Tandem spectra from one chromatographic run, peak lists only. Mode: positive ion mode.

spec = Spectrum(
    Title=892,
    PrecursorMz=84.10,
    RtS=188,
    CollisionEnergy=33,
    mz=np.array([83.79]),
    h=np.array([100])
)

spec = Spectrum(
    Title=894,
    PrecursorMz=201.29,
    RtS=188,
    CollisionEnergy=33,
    mz=np.array([184.05,185.10]),
    h=np.array([100,7])
)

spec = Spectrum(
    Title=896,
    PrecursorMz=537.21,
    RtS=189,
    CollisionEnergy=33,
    mz=np.array([519.20,375.16,343.23,357.13,518.56,503.13,281.09,505.26]),
    h=np.array([100,57,40,13,13,5,5,5])
)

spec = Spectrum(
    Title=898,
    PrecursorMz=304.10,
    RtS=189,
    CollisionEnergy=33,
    mz=np.array([286.78,199.06,147.03,286.05,285.24]),
    h=np.array([100,18,13,9,5])
)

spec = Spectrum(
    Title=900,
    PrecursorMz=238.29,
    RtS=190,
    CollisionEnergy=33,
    mz=np.array([220.21,109.91,95.92,221.32,192.15,202.14]),
    h=np.array([100,37,34,15,5,5])
)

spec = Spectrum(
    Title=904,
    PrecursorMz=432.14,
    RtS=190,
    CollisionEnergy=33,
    mz=np.array([217.06,235.18,199.15,414.28,413.40,378.98,397.10,201.27,415.43,219.23,422.35]),
    h=np.array([100,35,34,26,13,10,7,7,7,6,5])
)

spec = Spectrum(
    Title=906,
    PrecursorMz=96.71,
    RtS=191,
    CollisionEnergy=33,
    mz=np.array([96.92,95.01,68.93]),
    h=np.array([100,1,1])
)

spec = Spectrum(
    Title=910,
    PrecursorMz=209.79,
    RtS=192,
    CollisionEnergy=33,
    mz=np.array([192.92,192.12,134.00,191.07,177.95,177.11,134.97,162.96,164.96,164.07,181.04,167.14,175.10,137.07]),
    h=np.array([100,30,29,28,28,17,14,8,7,6,6,5,5,4])
)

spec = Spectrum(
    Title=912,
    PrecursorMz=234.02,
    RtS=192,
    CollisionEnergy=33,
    mz=np.array([217.15]),
    h=np.array([100])
)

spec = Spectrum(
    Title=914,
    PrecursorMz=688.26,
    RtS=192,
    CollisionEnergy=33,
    mz=np.array([526.29,494.36,656.22]),
    h=np.array([100,42,8])
)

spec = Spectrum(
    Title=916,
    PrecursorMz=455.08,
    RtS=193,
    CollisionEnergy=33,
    mz=np.array([239.09]),
    h=np.array([100])
)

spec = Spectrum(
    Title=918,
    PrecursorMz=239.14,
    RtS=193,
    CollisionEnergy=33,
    mz=np.array([220.18,221.20,192.21,222.38,197.22,194.12,110.03,133.03,195.09,95.96,105.03,225.11,166.15,195.95,213.03,162.37,210.47,223.11,212.26,137.24,206.23,178.13]),
    h=np.array([100,97,44,39,35,25,24,23,23,20,19,13,13,13,12,12,11,10,10,10,7,7])
)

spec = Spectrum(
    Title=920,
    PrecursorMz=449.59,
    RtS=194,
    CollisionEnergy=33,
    mz=np.array([367.52,432.11,430.31,368.39,439.68,431.27,440.62,418.21,411.74,425.82,412.61,239.07,376.62,416.32,215.27,258.17,417.46,374.62,341.35,420.31,432.93,351.34]),
    h=np.array([100,54,48,33,31,29,22,18,18,18,16,16,12,12,11,10,10,10,9,9,9,9])
)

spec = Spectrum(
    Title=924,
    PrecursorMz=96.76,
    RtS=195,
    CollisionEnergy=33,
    mz=np.array([97.05,68.96,54.94]),
    h=np.array([100,1,1])
)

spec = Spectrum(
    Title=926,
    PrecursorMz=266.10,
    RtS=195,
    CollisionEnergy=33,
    mz=np.array([231.06]),
    h=np.array([100])
)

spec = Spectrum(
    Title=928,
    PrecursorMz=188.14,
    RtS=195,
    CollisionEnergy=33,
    mz=np.array([170.03,171.00]),
    h=np.array([100,5])
)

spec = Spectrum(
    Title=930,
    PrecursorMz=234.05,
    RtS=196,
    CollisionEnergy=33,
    mz=np.array([217.13]),
    h=np.array([100])
)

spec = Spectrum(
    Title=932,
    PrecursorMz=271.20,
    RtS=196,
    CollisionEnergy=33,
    mz=np.array([208.87,135.99,126.92,194.25,227.09,167.10,253.14,252.22,225.26,181.11,254.20,148.94,238.19,195.28,226.40,185.03,239.24,165.10,235.16,99.91,243.23,228.24]),
    h=np.array([100,79,77,72,60,53,39,28,26,24,20,17,11,8,7,7,7,7,6,6,6,5])
)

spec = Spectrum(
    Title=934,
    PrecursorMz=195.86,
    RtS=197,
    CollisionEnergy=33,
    mz=np.array([163.82,163.05,177.19,178.08,181.61]),
    h=np.array([100,15,7,6,5])
)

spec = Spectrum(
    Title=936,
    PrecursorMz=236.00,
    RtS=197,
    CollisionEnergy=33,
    mz=np.array([159.03,218.55]),
    h=np.array([100,11])
)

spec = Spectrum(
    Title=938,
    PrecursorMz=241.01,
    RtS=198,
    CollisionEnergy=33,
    mz=np.array([180.94,221.98]),
    h=np.array([100,8])
)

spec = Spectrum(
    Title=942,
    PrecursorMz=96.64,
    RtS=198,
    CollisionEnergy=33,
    mz=np.array([96.90,68.93]),
    h=np.array([100,1])
)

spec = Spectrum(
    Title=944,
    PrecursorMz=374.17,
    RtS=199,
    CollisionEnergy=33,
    mz=np.array([339.01,321.05,126.95,217.01,230.96,249.01,303.12,234.94,248.20,198.99,194.94,266.02,171.12]),
    h=np.array([100,42,24,19,17,12,12,9,8,8,8,5,5])
)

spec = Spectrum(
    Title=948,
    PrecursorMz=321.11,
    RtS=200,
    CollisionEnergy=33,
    mz=np.array([182.10,303.04,302.01]),
    h=np.array([100,24,5])
)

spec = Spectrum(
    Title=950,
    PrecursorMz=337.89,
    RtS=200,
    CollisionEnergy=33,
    mz=np.array([321.21,320.11,301.29,319.16,206.16,251.27,305.14,293.19,306.35,290.19,236.11,205.13,176.30,311.42,304.49,292.10,291.17,177.25,267.21,261.41,294.26,214.26]),
    h=np.array([100,82,69,48,39,37,31,27,22,21,18,16,15,14,14,13,12,11,10,10,9,9])
)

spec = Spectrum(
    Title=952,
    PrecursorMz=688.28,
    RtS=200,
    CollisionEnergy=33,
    mz=np.array([526.33,494.26,656.22,525.67]),
    h=np.array([100,97,31,16])
)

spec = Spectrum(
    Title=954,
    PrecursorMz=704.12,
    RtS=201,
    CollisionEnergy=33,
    mz=np.array([686.23,524.20,542.33]),
    h=np.array([100,36,7])
)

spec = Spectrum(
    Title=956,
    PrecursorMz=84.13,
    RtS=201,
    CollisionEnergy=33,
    mz=np.array([83.90]),
    h=np.array([100])
)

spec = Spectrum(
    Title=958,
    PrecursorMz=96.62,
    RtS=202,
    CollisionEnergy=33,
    mz=np.array([96.92,95.84]),
    h=np.array([100,92])
)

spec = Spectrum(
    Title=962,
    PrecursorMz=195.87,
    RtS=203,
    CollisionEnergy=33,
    mz=np.array([163.84,162.91,178.06,177.12,181.79]),
    h=np.array([100,11,6,5,5])
)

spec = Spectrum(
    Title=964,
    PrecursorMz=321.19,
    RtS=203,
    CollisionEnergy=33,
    mz=np.array([182.00,302.88]),
    h=np.array([100,13])
)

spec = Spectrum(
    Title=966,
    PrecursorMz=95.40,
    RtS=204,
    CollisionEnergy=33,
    mz=np.array([93.89]),
    h=np.array([100])
)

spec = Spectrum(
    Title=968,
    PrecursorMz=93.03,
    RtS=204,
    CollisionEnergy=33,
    mz=np.array([92.89,60.92,74.03,74.98]),
    h=np.array([100,2,1,1])
)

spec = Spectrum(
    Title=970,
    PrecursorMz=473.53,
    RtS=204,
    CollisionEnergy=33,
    mz=np.array([163.05,164.14]),
    h=np.array([100,11])
)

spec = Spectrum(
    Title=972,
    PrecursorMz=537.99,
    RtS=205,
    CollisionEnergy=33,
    mz=np.array([235.05,341.23,175.17,205.09,187.09,323.26,375.00,520.16,521.01,519.34,160.03,527.58,343.17,281.15,455.60,504.10,291.13,505.15,271.31]),
    h=np.array([100,73,63,21,19,18,14,13,11,11,8,7,7,7,6,6,5,5,4])
)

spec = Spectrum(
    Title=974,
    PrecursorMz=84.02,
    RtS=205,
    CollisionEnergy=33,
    mz=np.array([83.82,82.86]),
    h=np.array([100,2])
)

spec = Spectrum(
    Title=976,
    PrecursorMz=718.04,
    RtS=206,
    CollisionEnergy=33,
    mz=np.array([686.17,524.33,538.35,700.24,556.27,661.50,654.29,699.62]),
    h=np.array([100,40,9,9,7,5,5,4])
)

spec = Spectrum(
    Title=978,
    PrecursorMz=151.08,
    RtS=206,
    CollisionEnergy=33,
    mz=np.array([122.99,151.10,124.11]),
    h=np.array([100,20,17])
)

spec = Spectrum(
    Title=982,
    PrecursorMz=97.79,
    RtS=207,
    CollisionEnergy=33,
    mz=np.array([97.84,68.96]),
    h=np.array([100,4])
)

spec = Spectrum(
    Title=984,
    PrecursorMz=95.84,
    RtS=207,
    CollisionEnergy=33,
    mz=np.array([95.91,94.87]),
    h=np.array([100,97])
)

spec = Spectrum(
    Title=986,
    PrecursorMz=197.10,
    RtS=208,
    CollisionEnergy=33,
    mz=np.array([179.05,135.09,163.93,160.97]),
    h=np.array([100,59,19,11])
)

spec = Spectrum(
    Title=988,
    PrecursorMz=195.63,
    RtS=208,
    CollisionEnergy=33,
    mz=np.array([163.87,163.17,177.99,177.07,181.65]),
    h=np.array([100,29,8,7,6])
)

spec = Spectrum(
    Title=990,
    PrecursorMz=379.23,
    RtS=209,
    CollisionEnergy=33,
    mz=np.array([361.31,291.20,362.28,347.24,329.25,273.23,259.18,292.11]),
    h=np.array([100,87,53,45,17,8,7,5])
)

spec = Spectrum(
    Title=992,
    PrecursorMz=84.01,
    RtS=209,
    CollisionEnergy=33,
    mz=np.array([83.84,82.77]),
    h=np.array([100,2])
)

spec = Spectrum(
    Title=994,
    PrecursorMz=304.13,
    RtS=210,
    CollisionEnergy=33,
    mz=np.array([286.98,286.36,198.95,285.17]),
    h=np.array([100,23,22,5])
)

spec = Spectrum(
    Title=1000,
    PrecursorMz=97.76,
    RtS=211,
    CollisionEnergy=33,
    mz=np.array([97.83,68.83,54.80,69.93,56.06,71.01]),
    h=np.array([100,2,2,1,1,1])
)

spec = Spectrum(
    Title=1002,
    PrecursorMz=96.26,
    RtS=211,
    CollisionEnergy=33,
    mz=np.array([95.96,94.96]),
    h=np.array([100,49])
)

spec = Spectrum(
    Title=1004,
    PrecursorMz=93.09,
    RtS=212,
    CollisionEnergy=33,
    mz=np.array([92.84,60.83,73.97,90.87]),
    h=np.array([100,2,1,1])
)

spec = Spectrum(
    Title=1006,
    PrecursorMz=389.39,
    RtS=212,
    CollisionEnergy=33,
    mz=np.array([313.33,371.33,372.25,325.24,314.35,326.36,343.28,344.30,312.41,370.50]),
    h=np.array([100,76,45,44,36,27,16,10,9,8])
)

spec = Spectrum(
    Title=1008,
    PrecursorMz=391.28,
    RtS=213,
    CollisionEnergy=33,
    mz=np.array([372.24,314.22,326.32,313.23,373.34,344.27,315.27,327.34,325.40,345.23]),
    h=np.array([100,72,39,35,23,17,14,10,7,6])
)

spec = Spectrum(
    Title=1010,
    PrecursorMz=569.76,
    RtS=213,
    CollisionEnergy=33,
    mz=np.array([260.10,373.17,519.57,551.89,444.41,520.42,552.71,532.00,243.11,523.14,374.31,177.07,261.14,495.10,472.50,492.33,445.48,209.05,471.46,504.39,518.78,550.67]),
    h=np.array([100,77,57,48,39,39,33,31,24,21,16,13,12,11,10,8,8,8,8,8,8,7])
)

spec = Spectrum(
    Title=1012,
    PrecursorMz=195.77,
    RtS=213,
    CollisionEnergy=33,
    mz=np.array([163.92,163.11,178.12,177.08]),
    h=np.array([100,20,6,5])
)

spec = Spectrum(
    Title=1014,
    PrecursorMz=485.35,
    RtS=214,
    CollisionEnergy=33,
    mz=np.array([323.12,324.22,249.18,259.12,305.23,457.36,475.61]),
    h=np.array([100,15,13,11,11,10,5])
)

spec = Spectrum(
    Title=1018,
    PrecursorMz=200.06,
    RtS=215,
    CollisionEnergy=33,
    mz=np.array([182.02]),
    h=np.array([100])
)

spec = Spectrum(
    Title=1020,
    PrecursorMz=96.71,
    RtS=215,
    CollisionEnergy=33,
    mz=np.array([96.90,69.07]),
    h=np.array([100,1])
)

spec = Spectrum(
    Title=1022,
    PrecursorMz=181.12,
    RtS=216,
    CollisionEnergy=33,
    mz=np.array([134.05,133.06,135.00]),
    h=np.array([100,61,21])
)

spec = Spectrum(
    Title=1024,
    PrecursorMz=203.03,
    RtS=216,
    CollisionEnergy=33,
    mz=np.array([158.98,185.02,157.88]),
    h=np.array([100,18,12])
)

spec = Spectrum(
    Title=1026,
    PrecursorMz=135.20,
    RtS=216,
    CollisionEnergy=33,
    mz=np.array([135.01,88.99]),
    h=np.array([100,3])
)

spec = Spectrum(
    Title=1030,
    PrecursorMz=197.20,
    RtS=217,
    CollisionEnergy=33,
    mz=np.array([180.07,164.00,179.21,163.07,165.02,178.25]),
    h=np.array([100,27,20,19,10,6])
)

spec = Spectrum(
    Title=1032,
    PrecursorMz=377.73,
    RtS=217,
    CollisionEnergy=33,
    mz=np.array([247.14,359.29,360.20,302.33,358.31,219.07,334.36,344.50,342.44,333.35,369.37,345.26,314.62,346.14,320.24,332.73,313.35,227.46,284.73,367.50,289.19,195.11]),
    h=np.array([100,49,42,42,33,18,12,12,11,11,10,10,10,9,8,7,7,7,6,6,6,6])
)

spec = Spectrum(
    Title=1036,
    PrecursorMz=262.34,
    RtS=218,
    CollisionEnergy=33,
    mz=np.array([200.21,201.27,244.29]),
    h=np.array([100,12,11])
)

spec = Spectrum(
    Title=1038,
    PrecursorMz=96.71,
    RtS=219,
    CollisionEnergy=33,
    mz=np.array([95.89,96.99]),
    h=np.array([100,84])
)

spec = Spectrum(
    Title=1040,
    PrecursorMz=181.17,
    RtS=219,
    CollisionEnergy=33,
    mz=np.array([134.00,132.92,134.94]),
    h=np.array([100,61,29])
)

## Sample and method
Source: Nicotiana tabacum
Method: LC-MS positive ion mode, Thermo LTQ
Strain: White Burley
Material: leaf
Dataset: M-CMV infected Nicotiana tabacum
Accession: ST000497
